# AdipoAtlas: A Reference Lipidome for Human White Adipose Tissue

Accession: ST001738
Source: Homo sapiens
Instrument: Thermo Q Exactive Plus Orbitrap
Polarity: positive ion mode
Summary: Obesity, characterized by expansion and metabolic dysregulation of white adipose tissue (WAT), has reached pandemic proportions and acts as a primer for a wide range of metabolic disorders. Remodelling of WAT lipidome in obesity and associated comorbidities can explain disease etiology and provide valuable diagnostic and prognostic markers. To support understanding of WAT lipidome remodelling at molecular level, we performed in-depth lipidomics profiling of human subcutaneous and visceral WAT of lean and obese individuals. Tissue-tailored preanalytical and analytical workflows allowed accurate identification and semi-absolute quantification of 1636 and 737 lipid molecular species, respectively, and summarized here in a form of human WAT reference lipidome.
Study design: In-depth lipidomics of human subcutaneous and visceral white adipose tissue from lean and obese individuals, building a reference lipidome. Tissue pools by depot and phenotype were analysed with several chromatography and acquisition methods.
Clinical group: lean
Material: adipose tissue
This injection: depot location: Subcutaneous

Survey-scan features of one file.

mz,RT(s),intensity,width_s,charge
766.538,90,1.1e6,14,1
441.831,90,1.1e6,13,-
592.354,90,9.2e5,12,-
469.361,90,6.6e5,12,-
544.304,90,5.0e5,9,-
499.275,90,4.9e5,18,-
231.135,90,3.1e5,7,-
787.058,90,2.9e5,23,-
163.098,90,1.1e6,6,-
382.243,90,5.7e5,6,-
216.159,90,5.2e5,7,-
155.054,90,3.0e5,11,-
374.238,91,9.7e5,13,-
420.288,91,8.5e5,12,-
514.821,91,3.8e5,16,-
177.114,91,3.6e5,13,-
280.186,91,3.4e5,8,-
169.145,91,3.0e5,7,-
214.095,91,3.0e5,6,-
198.149,91,7.0e5,6,-
246.243,91,5.1e5,13,-
472.810,91,2.6e5,12,-
233.151,91,2.5e5,5,-
593.357,92,2.5e5,11,-
214.084,93,3.5e5,11,-
579.372,93,3.5e5,27,-
770.570,93,7.5e5,13,1
502.293,93,6.4e5,10,-
810.564,93,6.1e5,15,1
300.281,93,5.4e5,7,-
923.633,93,3.5e5,12,-
488.270,93,3.5e5,29,-
653.433,93,3.1e5,14,-
827.591,93,2.7e5,13,-
593.401,93,2.6e5,14,-
759.027,94,1.0e6,27,-
504.309,94,4.6e5,11,1
745.557,94,4.0e5,6,-
429.233,94,3.2e5,27,-
520.304,94,3.1e5,9,-
746.015,94,3.0e5,8,-
768.554,94,5.7e5,15,1
505.892,94,5.4e5,12,2
171.065,94,4.2e5,9,-
549.375,94,3.3e5,8,-
506.317,94,2.6e5,17,-
434.322,95,5.6e5,12,-
575.395,95,3.5e5,18,2
773.043,95,5.6e5,31,-
788.580,95,3.4e5,9,-
151.075,95,2.7e5,5,-
745.513,96,7.6e5,17,-
369.218,96,5.2e5,7,2
498.327,96,4.6e5,15,-
904.591,96,1.1e6,14,1
627.535,96,1.0e6,21,1
742.538,96,9.9e5,10,1
922.630,96,8.0e5,11,-
211.133,96,7.5e5,8,-
744.554,96,6.5e5,14,-
284.099,96,6.3e5,13,-
786.565,96,5.7e5,8,1
887.564,96,4.7e5,17,1
544.333,96,4.4e5,11,-
533.385,96,3.7e5,12,2
434.823,96,3.5e5,9,-
809.071,96,3.4e5,21,2
577.519,96,3.0e5,15,-
720.401,96,2.5e5,15,-
521.257,97,2.0e6,20,-
480.335,97,1.5e6,11,2
505.390,97,1.0e6,12,-
477.322,97,7.1e5,22,2
456.317,97,3.7e5,12,2
430.961,97,3.1e5,5,3
772.586,97,3.0e5,15,-
432.294,97,2.7e5,7,-
350.196,97,2.0e6,22,1
520.377,97,6.7e5,11,-
300.281,97,5.9e5,16,-
603.535,97,5.4e5,13,1
601.385,97,4.7e5,19,-
432.265,97,4.5e5,3,-
284.295,97,3.4e5,48,-
537.231,97,3.3e5,22,-
625.519,97,2.7e5,19,-
348.274,97,2.7e5,6,-
745.012,98,1.4e6,25,-
300.300,98,4.4e5,6,-
760.549,98,3.7e5,7,1
464.346,98,2.9e5,13,-
463.343,98,1.8e6,12,2
185.117,98,5.7e5,4,-
330.250,98,4.5e5,13,-
227.212,98,2.9e5,12,-
214.039,98,2.5e5,5,-
548.372,99,1.9e6,13,-
442.301,99,7.0e5,10,2
278.186,99,6.1e5,9,2
427.314,99,6.0e5,13,-
504.382,99,5.1e5,10,2
562.889,99,5.0e5,16,-
808.064,99,3.5e5,22,-
1050.678,99,2.7e5,12,1
245.095,99,2.6e5,12,-
415.254,99,1.1e6,11,1
506.863,99,7.4e5,12,2
491.374,99,6.8e5,11,2
270.218,100,8.8e5,12,-
470.350,100,7.5e5,13,-
320.243,100,6.3e5,6,-
303.217,100,4.2e5,6,-
167.093,100,3.2e5,8,-
301.286,100,2.5e5,24,-
562.387,100,7.0e5,16,-
300.299,100,4.4e5,17,-
171.101,100,3.9e5,4,-
218.211,101,4.0e5,14,-
477.358,101,2.5e5,11,-
548.873,101,1.1e6,15,1
199.097,101,4.4e5,8,-
520.878,101,4.0e5,11,-
160.108,101,3.9e5,9,-
227.104,101,2.8e5,10,-
201.112,101,2.8e5,11,-
744.510,102,1.7e6,29,-
781.041,102,1.5e6,17,-
453.210,102,1.2e6,10,-
367.207,102,1.1e6,11,1
767.526,102,9.1e5,18,-
794.554,102,9.1e5,16,2
460.311,102,6.3e5,10,-
781.542,102,6.1e5,15,-
636.380,102,6.0e5,9,-
470.852,102,4.2e5,10,-
317.100,102,3.1e5,4,-
462.365,102,2.8e5,11,-
368.228,102,2.7e5,6,-
352.232,102,2.5e5,10,-
601.887,102,2.5e5,20,-
152.057,102,1.6e6,12,-
511.303,102,4.6e5,9,-
214.084,102,3.7e5,15,-
279.144,102,2.8e5,4,-
214.095,102,2.6e5,6,-
181.086,102,2.6e5,7,-
301.126,103,9.5e5,5,-
446.260,103,8.5e5,29,-
499.837,103,6.8e5,20,-
269.267,103,5.7e5,56,-
185.065,103,5.3e5,9,-
456.335,103,4.6e5,12,2
830.581,103,4.4e5,16,-
966.657,103,3.9e5,10,1
513.853,103,3.8e5,10,-
244.227,103,3.1e5,14,-
324.207,103,2.7e5,46,-
506.361,103,1.8e6,11,-
780.539,103,1.4e6,21,-
163.083,103,5.4e5,9,-
426.270,103,4.3e5,6,-
493.292,103,3.6e5,7,-
324.202,103,2.8e5,10,-
200.042,103,2.7e5,23,-
536.834,103,2.5e5,13,-
158.973,104,2.2e6,43,-
766.523,104,2.1e6,19,-
535.866,104,3.9e5,7,-
432.298,104,2.7e5,9,-
527.905,104,7.0e5,9,-
526.395,104,4.4e5,10,-
829.575,104,4.3e5,15,-
211.012,105,2.5e6,71,-
157.086,105,2.1e6,3,-
169.086,105,1.4e6,8,1
192.124,105,3.2e5,5,-
493.850,105,3.1e5,8,-
782.043,105,2.7e5,21,-
597.408,105,2.7e5,12,-
217.050,106,7.6e5,41,-
584.401,106,6.9e5,13,-
227.128,106,4.4e5,10,-
199.133,106,3.5e5,17,-
588.359,106,3.0e5,18,-
333.207,106,2.9e5,12,-
176.023,106,1.3e6,24,-
527.403,106,1.1e6,9,1
816.567,106,9.1e5,17,2
153.091,106,5.5e5,12,-
209.078,106,2.9e5,9,-
486.359,106,2.7e5,12,-
340.197,107,2.8e6,5,1
499.335,107,1.3e6,22,-
391.230,107,4.3e5,13,-
830.077,107,4.1e5,18,-
164.967,107,4.1e5,66,-
341.263,107,3.5e5,21,-
521.348,107,1.8e6,20,-
197.079,107,8.5e5,12,-
513.387,107,7.8e5,10,2
166.072,107,3.6e5,11,-
555.398,107,2.7e5,10,-
565.283,108,2.7e6,16,1
200.005,108,2.1e6,86,-
767.025,108,2.0e6,21,1
802.552,108,1.7e6,17,2
485.356,108,1.6e6,10,2
502.348,108,1.5e6,9,2
570.385,108,1.3e6,11,1
418.265,108,7.6e5,11,-
535.364,108,7.3e5,10,2
709.617,108,6.6e5,7,-
649.383,108,5.3e5,15,-
831.085,108,4.6e5,19,-
532.297,108,4.2e5,17,-
581.257,108,4.2e5,11,-
513.352,108,4.1e5,12,-
520.341,108,3.6e5,14,-
204.123,108,3.5e5,8,-
526.897,108,3.2e5,11,-
249.117,108,3.1e5,11,-
409.317,108,3.0e5,5,-
680.477,108,2.6e5,16,-
543.301,108,2.5e5,17,-
254.070,108,2.5e5,13,-
409.345,108,2.5e5,3,-
694.598,108,2.5e5,4,-
542.390,108,4.5e5,11,2
467.384,108,3.2e5,6,-
179.978,108,2.9e5,43,-
158.089,108,2.7e5,7,-
449.327,109,5.0e5,8,2
338.421,109,2.8e5,5,-
177.091,109,2.7e5,5,-
752.507,109,2.5e5,15,-
431.313,109,2.7e6,6,1
165.051,109,2.2e6,53,-
789.038,109,1.9e6,21,1
834.681,109,1.4e6,4,1
708.613,109,1.3e6,9,-
454.389,109,1.2e6,6,1
490.286,109,9.9e5,29,-
391.321,109,6.0e5,6,-
447.287,109,4.8e5,5,-
321.243,109,4.1e5,4,-
1134.787,109,3.7e5,29,-
307.227,109,3.5e5,5,-
323.472,109,3.3e5,19,-
293.211,109,3.0e5,5,-
839.637,109,3.0e5,4,-
426.358,109,2.9e5,6,-
492.364,110,5.9e5,12,2
151.075,110,4.2e5,7,-
817.571,110,4.2e5,17,2
153.114,110,1.8e6,3,-
151.098,110,1.6e6,3,-
163.098,110,9.6e5,3,-
167.129,110,8.9e5,3,-
192.124,110,6.9e5,2,-
803.555,110,6.7e5,17,-
201.997,110,5.3e5,77,-
155.129,110,4.4e5,5,-
180.124,110,3.7e5,5,-
167.093,110,3.4e5,6,-
219.135,110,3.3e5,4,-
233.151,110,3.0e5,4,-
476.324,110,2.7e5,6,-
169.145,110,2.7e5,5,-
1109.775,110,2.6e5,11,-
163.968,111,2.6e5,20,-
246.206,111,2.3e6,8,-
407.316,111,8.3e5,5,1
570.887,111,7.5e5,13,-
356.352,111,4.8e5,10,-
853.097,111,3.5e5,13,-
804.057,111,2.8e5,17,-
556.369,112,2.8e6,15,2
183.062,112,1.6e6,32,-
648.380,112,1.4e6,19,-
521.850,112,1.0e6,17,2
497.236,112,8.7e5,12,-
358.368,112,8.0e5,7,1
623.398,112,4.6e5,25,-
464.816,112,2.9e5,13,-
478.330,112,2.9e5,11,-
526.861,112,2.7e5,5,-
528.876,112,5.5e5,10,-
349.220,112,5.0e5,9,-
360.150,112,3.9e5,12,-
320.958,112,3.2e5,18,-
549.380,112,2.8e5,11,-
789.539,113,1.0e6,17,-
420.332,113,7.4e5,6,-
459.280,113,6.5e5,10,-
851.588,113,3.1e5,17,-
185.117,113,5.7e5,9,-
584.902,113,4.8e5,15,-
340.259,114,1.5e6,25,-
170.118,114,1.0e6,5,-
549.416,114,8.3e5,11,-
464.314,114,4.1e5,12,-
571.894,114,3.8e5,7,-
352.231,114,3.0e5,9,-
412.254,114,2.9e5,6,-
514.359,114,2.6e6,11,2
788.536,114,1.9e6,19,-
528.374,114,1.2e6,11,-
330.337,114,1.1e6,7,1
235.119,114,8.3e5,13,-
838.580,114,6.9e5,13,2
1024.679,114,5.8e5,15,-
1108.772,114,4.3e5,29,-
468.971,114,4.0e5,6,3
351.980,114,4.0e5,5,-
504.338,114,3.5e5,12,-
281.785,114,3.0e5,8,-
245.027,114,2.5e5,5,-
491.289,114,2.5e5,24,-
188.128,115,4.1e5,7,-
852.090,115,4.0e5,5,2
812.054,115,3.5e5,30,-
393.304,115,2.8e5,4,-
279.194,116,9.2e5,11,-
549.918,116,5.8e5,10,-
214.084,116,4.4e5,20,-
163.133,116,3.6e5,53,-
160.973,116,3.1e5,40,-
226.119,116,2.8e5,12,-
270.279,116,2.6e5,32,-
229.091,116,2.6e5,11,-
255.232,116,2.5e5,6,-
392.300,116,1.3e6,6,-
411.233,116,8.3e5,13,-
311.194,116,5.8e5,6,2
310.310,116,5.2e5,9,-
215.139,116,5.0e5,6,-
535.902,116,3.8e5,11,2
1025.682,116,3.2e5,21,-
159.102,116,3.0e5,6,-
214.085,116,2.6e5,8,-
165.114,117,1.0e6,4,-
315.309,117,7.1e5,11,-
478.348,117,4.8e5,8,-
179.129,117,4.4e5,6,-
154.098,117,3.5e5,11,-
169.108,117,2.7e5,8,-
397.256,117,2.7e5,4,-
162.005,117,2.6e5,8,-
300.279,117,2.6e6,8,1
557.377,117,9.1e5,29,1
161.968,117,8.6e5,89,-
289.293,118,2.0e6,53,-
524.361,118,1.1e6,7,-
172.133,118,4.2e5,4,-
548.408,118,3.8e5,10,2
336.568,118,2.5e5,12,-
202.994,118,1.8e6,78,-
252.269,118,1.6e6,10,1
299.278,118,1.5e6,10,-
326.305,118,1.3e6,9,-
282.289,118,9.3e5,7,-
296.295,118,9.2e5,9,-
302.305,118,8.4e5,8,-
300.306,118,7.8e5,3,-
303.298,118,6.3e5,5,-
506.391,118,6.2e5,7,-
398.258,118,5.8e5,8,-
550.417,118,5.1e5,9,-
571.393,118,5.0e5,11,-
470.296,118,4.0e5,5,-
382.280,118,4.0e5,6,-
214.161,118,3.7e5,6,-
639.542,118,2.9e5,8,-
674.556,118,2.6e5,7,-
217.120,118,2.5e5,6,-
825.066,119,1.1e6,31,2
264.232,119,8.6e5,9,-
507.871,119,4.8e5,12,-
421.225,119,4.7e5,8,-
839.584,119,4.1e5,19,-
280.263,119,4.1e5,11,-
471.842,119,3.3e5,6,-
322.272,120,1.8e6,12,-
153.113,120,1.6e6,3,-
151.098,120,1.4e6,3,-
171.102,120,1.1e6,8,-
165.113,120,9.4e5,2,-
192.124,120,8.2e5,2,-
319.162,120,6.4e5,12,-
176.093,120,5.1e5,2,-
293.191,120,4.5e5,13,-
321.227,120,3.8e5,8,-
247.242,120,3.2e5,8,-
471.340,120,2.7e5,9,-
416.230,120,1.1e6,10,1
610.312,120,1.0e6,12,-
265.253,120,8.7e5,9,1
211.206,120,7.1e5,7,-
524.863,120,6.7e5,4,2
535.400,120,6.4e5,12,-
